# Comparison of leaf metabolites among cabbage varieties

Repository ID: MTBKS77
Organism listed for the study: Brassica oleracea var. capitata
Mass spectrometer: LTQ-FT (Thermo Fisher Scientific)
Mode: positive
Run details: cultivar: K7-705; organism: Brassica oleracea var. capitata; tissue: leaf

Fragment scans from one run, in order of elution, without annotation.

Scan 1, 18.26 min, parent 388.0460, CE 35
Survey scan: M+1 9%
211.0506=49; 241.9938=82; 257.0304=60; 258.9257=1000; 313.0575=109

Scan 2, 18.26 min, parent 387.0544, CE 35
209.0419=83; 210.1002=74; 239.9012=51; 240.9815=75; 257.0665=641; 258.0234=1000; 311.9883=152

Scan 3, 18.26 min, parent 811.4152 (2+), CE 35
666.1656=132; 680.1566=468; 680.8947=100; 722.6825=113; 736.6784=1000; 737.4788=197; 788.1767=190; 788.9026=58; 793.6278=89; 1065.5098=53; 1066.5159=54; 1164.5923=143; 1165.5974=138; 1222.5571=52

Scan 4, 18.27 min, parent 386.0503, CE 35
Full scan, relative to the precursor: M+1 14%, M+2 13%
208.9308=78; 239.9011=83; 256.9879=1000; 311.0638=102

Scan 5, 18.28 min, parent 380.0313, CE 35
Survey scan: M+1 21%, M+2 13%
311.9556=1000

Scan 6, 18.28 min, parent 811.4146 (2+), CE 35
666.3655=82; 680.1682=483; 681.0173=147; 722.7278=138; 736.7124=1000; 737.5688=260; 788.4687=176; 794.0914=73; 801.7365=49; 1065.4797=51; 1066.5393=53; 1164.5647=91; 1165.5364=160; 1222.6290=60

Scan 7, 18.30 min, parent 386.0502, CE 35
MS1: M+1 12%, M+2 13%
209.0079=91; 240.0219=94; 257.0360=1000; 311.0285=117

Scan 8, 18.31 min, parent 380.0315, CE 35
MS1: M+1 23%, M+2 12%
311.9299=1000

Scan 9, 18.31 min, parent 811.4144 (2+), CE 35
666.2149=120; 679.8044=124; 680.4622=448; 723.0953=107; 736.7070=1000; 737.4881=263; 788.3037=186; 788.9655=61; 793.2681=78; 794.0816=65; 1066.5383=62; 1164.5803=106; 1165.6108=147; 1166.6713=68

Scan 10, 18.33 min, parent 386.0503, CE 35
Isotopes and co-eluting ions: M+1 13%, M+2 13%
209.0738=94; 240.0305=75; 256.9578=1000; 310.9686=99

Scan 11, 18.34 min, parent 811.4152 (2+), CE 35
666.1587=155; 680.1218=711; 680.8416=112; 722.4470=97; 723.0592=95; 736.3198=641; 737.0143=1000; 788.2161=271; 793.2393=105; 801.6660=79; 1065.4767=94; 1164.5464=202; 1165.5940=176; 1221.5182=85

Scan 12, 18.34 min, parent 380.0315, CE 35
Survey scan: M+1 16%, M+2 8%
311.9434=1000

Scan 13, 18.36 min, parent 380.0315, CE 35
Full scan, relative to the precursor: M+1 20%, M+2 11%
311.9548=1000

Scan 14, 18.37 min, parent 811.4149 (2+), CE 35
666.2079=122; 679.8140=119; 680.4908=578; 722.8278=122; 736.7595=1000; 737.4445=309; 788.5903=200; 793.2411=70; 794.0349=54; 1065.4387=57; 1164.7555=125; 1165.5602=127; 1166.6582=60; 1222.5383=54

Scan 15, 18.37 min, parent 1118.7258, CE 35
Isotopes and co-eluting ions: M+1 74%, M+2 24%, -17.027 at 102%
566.3074=1000

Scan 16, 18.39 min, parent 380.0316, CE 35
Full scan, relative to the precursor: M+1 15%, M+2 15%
311.9514=1000

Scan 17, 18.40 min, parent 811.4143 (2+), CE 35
666.0820=137; 680.1199=482; 680.9576=92; 722.6540=126; 736.6135=1000; 737.4649=227; 787.7803=55; 788.6422=177; 793.1769=71; 1065.4458=67; 1164.5552=129; 1165.5934=129; 1221.4990=61; 1222.5608=70

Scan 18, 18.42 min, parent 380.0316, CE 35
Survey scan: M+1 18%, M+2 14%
311.9283=1000

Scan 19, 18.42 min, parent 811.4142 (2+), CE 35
666.0371=107; 680.0757=436; 680.9462=117; 722.7130=135; 736.6274=1000; 737.4601=201; 788.1162=175; 788.9438=55; 793.6656=71; 1065.4625=59; 1066.5007=57; 1164.5541=115; 1165.5505=109; 1222.5420=68

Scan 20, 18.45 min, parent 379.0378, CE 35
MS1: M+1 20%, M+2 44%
309.9938=311; 310.9830=1000

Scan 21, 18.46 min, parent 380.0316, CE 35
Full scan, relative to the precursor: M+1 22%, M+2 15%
311.9441=1000

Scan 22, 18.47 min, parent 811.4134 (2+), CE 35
666.1713=131; 679.7632=183; 680.5021=351; 722.7418=115; 723.4487=50; 736.6783=1000; 737.5436=187; 788.1061=204; 789.0134=55; 793.5329=112; 802.0790=58; 1164.5232=134; 1165.5219=148; 1221.4314=68

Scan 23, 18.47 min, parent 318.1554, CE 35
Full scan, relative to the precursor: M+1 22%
144.0638=272; 157.1642=242; 158.1908=569; 175.1352=1000; 201.1626=62; 240.2545=44; 258.1169=281; 259.2006=41; 300.1525=968; 301.1255=780

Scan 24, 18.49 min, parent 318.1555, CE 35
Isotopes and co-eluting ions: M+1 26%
144.0873=310; 175.1576=1000; 201.1039=45; 258.1631=273; 300.1562=977; 301.1057=849

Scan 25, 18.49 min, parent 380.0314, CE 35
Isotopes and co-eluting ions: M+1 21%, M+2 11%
311.9150=1000

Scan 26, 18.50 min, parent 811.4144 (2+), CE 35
666.5571=106; 680.1703=482; 680.9266=97; 722.6441=106; 727.7772=60; 736.6358=1000; 737.4458=233; 788.1899=173; 793.3043=70; 1066.4587=59; 1164.5541=132; 1165.5898=142; 1221.5891=56; 1222.5629=60

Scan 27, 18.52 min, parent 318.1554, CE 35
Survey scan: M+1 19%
144.0556=296; 157.1516=194; 158.1336=594; 175.1681=1000; 201.1639=43; 240.1168=53; 258.1585=240; 259.1690=43; 300.1622=906; 301.2274=782

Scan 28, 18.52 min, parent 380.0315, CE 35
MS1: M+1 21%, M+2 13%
311.9025=1000

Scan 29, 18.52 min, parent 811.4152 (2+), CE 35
666.1093=137; 680.0710=491; 680.9528=97; 722.3300=65; 723.0756=114; 736.6257=1000; 737.4421=240; 788.1279=173; 793.0776=73; 793.8577=57; 1065.4862=66; 1164.5199=169; 1165.5591=134; 1221.5732=58

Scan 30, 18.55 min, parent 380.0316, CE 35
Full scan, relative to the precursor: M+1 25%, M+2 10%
311.9300=1000

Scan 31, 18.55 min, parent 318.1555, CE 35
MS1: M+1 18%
144.1549=284; 157.0732=183; 158.1698=512; 175.1749=1000; 201.1912=52; 258.0880=227; 300.1878=858; 301.1524=782

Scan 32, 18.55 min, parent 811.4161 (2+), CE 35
665.8270=64; 666.5182=92; 680.0869=489; 680.9433=107; 722.5589=135; 736.6028=1000; 737.4785=208; 788.0905=176; 793.1812=91; 801.8572=71; 1065.4955=67; 1066.4939=63; 1164.4891=151; 1165.5487=99

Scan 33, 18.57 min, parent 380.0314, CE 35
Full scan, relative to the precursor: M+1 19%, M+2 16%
311.9242=1000

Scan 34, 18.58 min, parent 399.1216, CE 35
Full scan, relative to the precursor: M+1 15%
160.1679=293; 237.0703=1000; 279.0997=49

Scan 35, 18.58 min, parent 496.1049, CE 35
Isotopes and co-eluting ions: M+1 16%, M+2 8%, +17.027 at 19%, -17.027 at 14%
151.0322=47; 310.2087=123; 313.1720=80; 332.3002=66; 367.2020=84; 375.2479=186; 398.3003=112; 398.9255=104; 435.3858=69; 450.1012=226; 467.5106=93; 478.2213=152; 479.0433=1000; 487.2695=198

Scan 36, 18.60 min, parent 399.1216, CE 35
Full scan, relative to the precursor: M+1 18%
160.1555=276; 237.0638=1000

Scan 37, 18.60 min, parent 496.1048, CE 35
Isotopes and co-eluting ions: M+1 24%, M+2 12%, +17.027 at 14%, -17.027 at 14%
283.1811=69; 310.0938=143; 350.7252=80; 374.9556=355; 398.9475=230; 424.5204=94; 429.8263=114; 430.8384=215; 446.3498=248; 450.0735=228; 474.9749=117; 477.4704=98; 478.6739=93; 479.3556=1000

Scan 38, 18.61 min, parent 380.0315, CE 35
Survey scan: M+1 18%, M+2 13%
311.9263=1000

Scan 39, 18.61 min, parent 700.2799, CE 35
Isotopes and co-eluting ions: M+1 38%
234.9848=1000; 308.8060=61; 323.2261=94; 341.1789=602; 458.0667=50; 506.2933=59; 520.0288=124; 520.7479=70; 540.0253=100; 553.4492=59; 583.6951=55; 625.3388=90; 666.8412=91; 682.0930=178

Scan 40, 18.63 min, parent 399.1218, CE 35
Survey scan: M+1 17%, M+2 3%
160.1151=283; 237.0333=1000; 279.1426=40

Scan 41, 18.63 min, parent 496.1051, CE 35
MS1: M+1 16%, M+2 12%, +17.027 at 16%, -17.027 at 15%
166.1541=168; 274.2345=98; 310.1806=243; 351.0887=138; 358.1277=69; 375.1834=218; 398.9865=303; 442.2223=80; 449.7248=181; 450.4028=144; 460.2164=126; 468.4820=93; 477.9134=418; 479.0606=1000

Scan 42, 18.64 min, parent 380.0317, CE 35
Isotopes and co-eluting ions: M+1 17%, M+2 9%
311.8755=1000

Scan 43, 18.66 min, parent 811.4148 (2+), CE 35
665.7733=103; 666.5412=140; 680.0693=684; 681.0005=115; 722.6454=159; 736.3079=651; 737.0294=1000; 788.1516=222; 788.8576=97; 793.1789=126; 793.9382=83; 1066.4551=85; 1164.5574=225; 1165.5643=168

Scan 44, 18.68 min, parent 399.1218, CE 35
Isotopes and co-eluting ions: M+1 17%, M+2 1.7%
160.1326=256; 237.0363=1000

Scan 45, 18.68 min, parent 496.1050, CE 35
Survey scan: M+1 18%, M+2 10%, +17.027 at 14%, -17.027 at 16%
310.2962=154; 331.9838=135; 344.1988=144; 350.4279=66; 351.1097=60; 357.9410=112; 375.1382=140; 416.0855=92; 448.3257=72; 449.7827=95; 468.1243=143; 478.1965=369; 479.1951=1000; 489.1349=66

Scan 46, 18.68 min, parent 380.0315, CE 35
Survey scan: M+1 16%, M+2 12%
311.9267=1000

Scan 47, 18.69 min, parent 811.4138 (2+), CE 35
666.5482=115; 680.1299=621; 680.9556=141; 722.7434=196; 736.3564=614; 737.0087=1000; 788.1859=222; 793.3976=108; 1065.4902=85; 1066.4965=68; 1164.5481=189; 1165.5400=143; 1221.5903=63; 1222.5831=85

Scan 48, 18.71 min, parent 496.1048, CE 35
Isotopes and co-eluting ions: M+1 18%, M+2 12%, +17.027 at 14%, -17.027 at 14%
180.1672=82; 282.2371=54; 284.3065=46; 296.9724=83; 309.9583=191; 334.1938=85; 357.6732=76; 393.3096=101; 396.9763=211; 398.0599=95; 398.8385=51; 430.9765=71; 478.1777=564; 479.0884=1000

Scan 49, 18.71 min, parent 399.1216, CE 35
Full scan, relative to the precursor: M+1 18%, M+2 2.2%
160.0936=268; 237.0852=1000

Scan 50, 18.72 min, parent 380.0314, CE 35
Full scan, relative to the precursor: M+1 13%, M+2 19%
311.9449=1000

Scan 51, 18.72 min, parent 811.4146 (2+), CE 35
666.1582=146; 680.1607=487; 680.9914=140; 722.8217=128; 736.6705=1000; 737.4678=292; 787.9590=62; 788.6107=150; 793.5412=98; 1066.5264=56; 1164.5319=120; 1165.5897=152; 1221.4852=58; 1222.4919=55

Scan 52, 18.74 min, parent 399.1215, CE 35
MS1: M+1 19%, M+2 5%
160.1792=310; 237.0185=1000; 279.0638=63

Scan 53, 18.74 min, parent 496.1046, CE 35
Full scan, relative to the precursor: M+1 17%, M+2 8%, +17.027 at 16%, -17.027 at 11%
267.8670=94; 306.2152=164; 375.3370=538; 394.8018=221; 398.9304=360; 406.3940=95; 430.5294=117; 446.6884=160; 449.4336=118; 453.2559=104; 464.4701=185; 477.2379=151; 478.1498=958; 479.1536=1000

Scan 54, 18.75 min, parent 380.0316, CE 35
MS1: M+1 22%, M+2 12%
311.9120=1000

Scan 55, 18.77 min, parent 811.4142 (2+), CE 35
666.1988=99; 680.1924=431; 681.0621=90; 722.7957=98; 727.8566=49; 736.7266=1000; 737.4691=253; 788.6234=169; 793.4245=55; 794.0978=60; 1065.4604=62; 1164.5792=80; 1165.5845=157; 1222.6191=44

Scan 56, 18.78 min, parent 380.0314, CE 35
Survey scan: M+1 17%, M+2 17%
311.9720=1000

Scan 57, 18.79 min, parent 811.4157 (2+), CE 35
666.1123=151; 680.0935=576; 680.9933=157; 722.6309=191; 736.3493=688; 737.1312=1000; 788.1414=197; 788.9697=78; 793.7259=130; 801.8372=95; 1065.6230=81; 1164.5482=213; 1165.5748=160; 1222.5352=81

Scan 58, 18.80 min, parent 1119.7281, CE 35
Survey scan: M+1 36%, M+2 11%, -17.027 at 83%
812.4165=57; 851.4081=88; 936.4772=134; 970.1726=327; 1100.8922=1000

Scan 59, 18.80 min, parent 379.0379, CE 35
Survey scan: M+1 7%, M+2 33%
310.0007=324; 310.9441=1000

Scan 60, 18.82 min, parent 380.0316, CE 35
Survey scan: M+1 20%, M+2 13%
311.9440=1000

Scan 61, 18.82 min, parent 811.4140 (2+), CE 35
666.1053=84; 680.2183=414; 680.9948=113; 722.6487=109; 736.7159=1000; 737.4939=271; 788.2562=158; 788.9595=74; 793.6004=86; 1066.4071=65; 1164.4904=99; 1165.4363=148; 1166.4818=63; 1222.5592=70

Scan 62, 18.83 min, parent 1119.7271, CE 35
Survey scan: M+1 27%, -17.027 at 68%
417.1658=419; 509.1667=1000; 1008.4417=418; 1101.9178=800

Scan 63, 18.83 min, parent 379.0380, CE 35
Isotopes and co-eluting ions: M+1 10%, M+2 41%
310.0739=419; 310.9659=1000

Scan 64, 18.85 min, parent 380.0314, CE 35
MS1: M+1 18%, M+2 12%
311.9180=1000

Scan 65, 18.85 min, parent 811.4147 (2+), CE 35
666.2559=129; 679.7477=145; 680.4689=483; 722.8397=166; 736.7254=1000; 737.4592=354; 788.2633=180; 788.9600=74; 793.6944=118; 1065.4932=59; 1066.5300=66; 1164.4575=109; 1165.5082=215; 1222.5896=75

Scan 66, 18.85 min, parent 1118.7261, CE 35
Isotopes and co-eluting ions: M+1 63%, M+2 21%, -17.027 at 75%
665.0706=1000; 815.1797=316; 944.1976=548; 980.5885=271; 1089.6024=993; 1098.2177=526; 1100.6604=451

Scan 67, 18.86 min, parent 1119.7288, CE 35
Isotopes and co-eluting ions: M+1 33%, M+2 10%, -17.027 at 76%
583.0806=232; 732.7601=759; 890.3170=113; 957.1848=411; 997.5820=849; 1069.4170=426; 1075.9557=1000; 1101.4294=450

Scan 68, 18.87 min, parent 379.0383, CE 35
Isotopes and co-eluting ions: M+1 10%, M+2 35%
309.9788=307; 310.9363=1000

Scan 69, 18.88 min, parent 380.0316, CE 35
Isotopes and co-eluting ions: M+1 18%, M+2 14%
311.9464=1000

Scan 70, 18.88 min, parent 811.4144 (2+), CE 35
666.0961=131; 680.1499=534; 680.9373=110; 722.6329=150; 736.6867=1000; 737.4745=279; 788.5366=186; 793.1978=64; 793.9622=64; 801.8714=59; 1065.5122=67; 1066.4404=68; 1164.5375=125; 1165.5209=140

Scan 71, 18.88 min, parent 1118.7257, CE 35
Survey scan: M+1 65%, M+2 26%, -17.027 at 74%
761.3903=330; 794.2411=271; 955.6488=778; 1090.4043=1000

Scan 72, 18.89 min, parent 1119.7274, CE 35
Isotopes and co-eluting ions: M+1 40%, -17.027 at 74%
326.3870=92; 391.9288=246; 585.2179=189; 718.9012=128; 739.5126=80; 895.0955=609; 940.4423=327; 1016.9962=679; 1052.6516=417; 1083.9812=128; 1087.7749=1000; 1102.1764=101

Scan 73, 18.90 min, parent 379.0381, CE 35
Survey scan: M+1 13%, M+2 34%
309.9892=312; 310.9858=1000

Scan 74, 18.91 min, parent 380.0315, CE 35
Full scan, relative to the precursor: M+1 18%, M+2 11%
311.9759=1000

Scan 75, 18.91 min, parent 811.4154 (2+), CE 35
666.4915=129; 680.1012=706; 680.9726=134; 722.6979=192; 727.9128=89; 736.2704=642; 737.0107=1000; 788.1523=282; 793.0771=93; 801.9515=86; 1065.4850=94; 1066.4724=76; 1164.4918=191; 1165.5250=165

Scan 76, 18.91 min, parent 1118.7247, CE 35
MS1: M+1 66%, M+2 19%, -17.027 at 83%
605.0372=360; 609.3057=211; 818.4130=100; 923.9464=449; 956.2606=746; 1065.5703=1000; 1100.5510=160

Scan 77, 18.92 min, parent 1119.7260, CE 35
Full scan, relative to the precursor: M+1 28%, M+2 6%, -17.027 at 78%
680.9221=336; 714.7832=297; 937.1660=276; 972.7362=149; 1080.4153=1000; 1101.5181=340

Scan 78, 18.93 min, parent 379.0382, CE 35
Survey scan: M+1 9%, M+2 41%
310.0097=292; 310.9974=1000

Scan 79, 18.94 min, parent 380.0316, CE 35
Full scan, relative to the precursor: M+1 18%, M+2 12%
311.9496=1000

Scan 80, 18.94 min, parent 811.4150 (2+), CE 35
666.1605=151; 680.1115=622; 680.9730=138; 722.6761=166; 736.2709=450; 736.9866=1000; 788.1404=210; 788.9428=79; 793.7501=61; 801.8867=83; 1065.4476=77; 1164.5707=159; 1165.5605=145; 1222.5535=66

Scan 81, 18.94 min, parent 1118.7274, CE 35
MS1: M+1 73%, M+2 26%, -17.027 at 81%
1100.6077=1000

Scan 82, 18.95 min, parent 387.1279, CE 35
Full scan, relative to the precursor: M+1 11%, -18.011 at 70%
369.0274=1000

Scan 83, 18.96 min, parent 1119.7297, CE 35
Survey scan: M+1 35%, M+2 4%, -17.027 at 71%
642.2324=554; 736.4130=356; 763.6434=312; 914.7716=274; 957.1625=1000; 1091.5917=245; 1092.6384=292

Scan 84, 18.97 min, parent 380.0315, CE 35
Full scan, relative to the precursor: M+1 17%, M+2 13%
311.9321=1000

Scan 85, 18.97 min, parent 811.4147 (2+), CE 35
666.1008=132; 680.1315=463; 680.9952=130; 722.7334=123; 736.6841=1000; 737.4798=258; 788.1443=178; 788.8514=64; 793.6909=95; 1066.4871=58; 1164.5155=130; 1165.5168=148; 1221.7275=63; 1222.5972=71

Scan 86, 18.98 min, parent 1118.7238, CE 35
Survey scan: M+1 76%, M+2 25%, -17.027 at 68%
372.2831=273; 638.3082=314; 647.3296=207; 761.7500=198; 828.6599=88; 891.1926=327; 902.7003=133; 905.1908=257; 934.2764=188; 944.1270=571; 1031.0105=521; 1054.4271=1000; 1100.2886=119

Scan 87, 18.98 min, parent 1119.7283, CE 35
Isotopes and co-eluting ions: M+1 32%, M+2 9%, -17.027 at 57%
559.0225=101; 713.1647=125; 730.6943=328; 876.8726=181; 888.9839=271; 894.7218=344; 1053.6682=1000; 1069.5220=507; 1101.5061=126

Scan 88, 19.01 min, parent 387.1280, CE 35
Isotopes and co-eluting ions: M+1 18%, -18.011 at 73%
207.0231=45; 369.1219=1000

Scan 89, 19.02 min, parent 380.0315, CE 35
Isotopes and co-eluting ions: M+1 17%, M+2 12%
311.9531=1000

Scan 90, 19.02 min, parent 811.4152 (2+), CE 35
666.0969=166; 679.7922=304; 680.4338=529; 722.6956=185; 736.2918=637; 737.0336=1000; 788.1627=271; 788.9902=72; 793.3928=144; 801.9333=79; 1065.4873=88; 1164.4620=211; 1165.5413=203; 1221.5149=73

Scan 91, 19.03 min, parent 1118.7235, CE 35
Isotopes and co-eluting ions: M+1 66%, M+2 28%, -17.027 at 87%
667.5465=338; 680.5762=597; 712.2280=265; 777.0771=308; 802.4305=343; 865.4537=128; 909.7950=865; 1038.9475=1000; 1100.5101=218
